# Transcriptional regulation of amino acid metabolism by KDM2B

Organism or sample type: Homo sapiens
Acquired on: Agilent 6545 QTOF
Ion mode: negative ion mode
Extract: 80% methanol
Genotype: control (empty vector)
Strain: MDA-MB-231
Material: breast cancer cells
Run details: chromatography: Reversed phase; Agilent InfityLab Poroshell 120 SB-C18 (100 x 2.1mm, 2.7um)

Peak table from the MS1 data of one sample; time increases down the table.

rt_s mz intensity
79 444.6742 2.1e5
79 286.7725 1.9e5
79 630.0622 1.6e5
79 226.9489 1.1e5
79 861.8876 9.1e4
79 348.7723 9.1e4
79 567.3662 8.5e4
79 859.8926 7.2e4
79 418.9293 7.1e4
79 535.3665 7.0e4
79 536.3900 6.9e4
79 460.6481 6.4e4
79 518.6073 5.4e4
79 580.1656 4.9e4
79 576.5656 4.8e4
79 714.9959 4.6e4
79 540.8948 4.5e4
79 606.3365 4.0e4
79 642.5772 3.6e4
80 687.0183 2.7e5
80 801.9329 2.0e5
80 207.8361 1.9e5
80 803.9281 1.8e5
80 587.0303 1.7e5
80 205.8392 1.6e5
80 657.0373 1.2e5
80 508.4088 1.2e5
80 338.7858 9.5e4
80 405.0335 8.3e4
80 566.3675 7.9e4
80 114.0546 7.6e4
80 644.9901 7.3e4
80 707.9965 7.3e4
80 689.0162 7.1e4
80 506.3875 7.0e4
80 536.3665 6.1e4
80 458.6518 6.0e4
80 477.4087 5.4e4
80 578.3570 5.2e4
80 209.8334 4.6e4
80 564.3466 4.5e4
80 175.0406 4.3e4
80 368.9993 4.1e4
80 407.0312 4.1e4
80 574.5679 3.8e4
80 542.8925 3.7e4
81 566.0519 1.3e5
81 418.1127 8.6e4
81 249.9924 8.1e4
81 357.1044 7.0e4
81 115.0386 5.9e4
81 593.3267 4.8e4
81 356.8460 4.5e4
81 409.0756 4.0e4
81 499.6759 3.7e4
82 280.8267 1.6e5
82 360.9712 1.5e5
82 230.8994 1.1e5
82 696.0457 8.1e4
82 121.9427 3.4e4
82 118.9294 3.4e4
82 424.9776 1.4e5
82 288.8589 1.2e5
82 247.0935 1.1e5
82 460.9534 9.8e4
82 296.8893 9.7e4
82 298.8875 7.5e4
82 725.8248 6.7e4
82 306.9189 6.3e4
82 201.0525 6.2e4
82 339.9925 4.4e4
82 364.8782 4.3e4
82 240.9284 3.8e4
82 302.8566 3.7e4
83 578.0133 2.2e5
83 669.9119 1.8e5
83 665.8715 1.8e5
83 587.9272 1.7e5
83 589.0048 1.5e5
83 162.0398 1.3e5
83 609.9086 1.2e5
83 727.8704 8.7e4
83 470.9823 6.6e4
83 244.8973 5.8e4
83 601.9027 5.5e4
83 561.9167 3.5e4
84 647.9292 3.1e5
84 380.0030 2.6e5
84 579.0277 2.4e5
84 621.8811 1.9e5
84 538.0317 1.8e5
84 326.0644 1.8e5
84 623.8786 1.6e5
84 538.9617 1.4e5
84 567.0105 1.2e5
84 503.9594 1.1e5
84 465.9824 8.7e4
84 681.8372 7.7e4
84 596.9900 7.4e4
84 543.0041 7.3e4
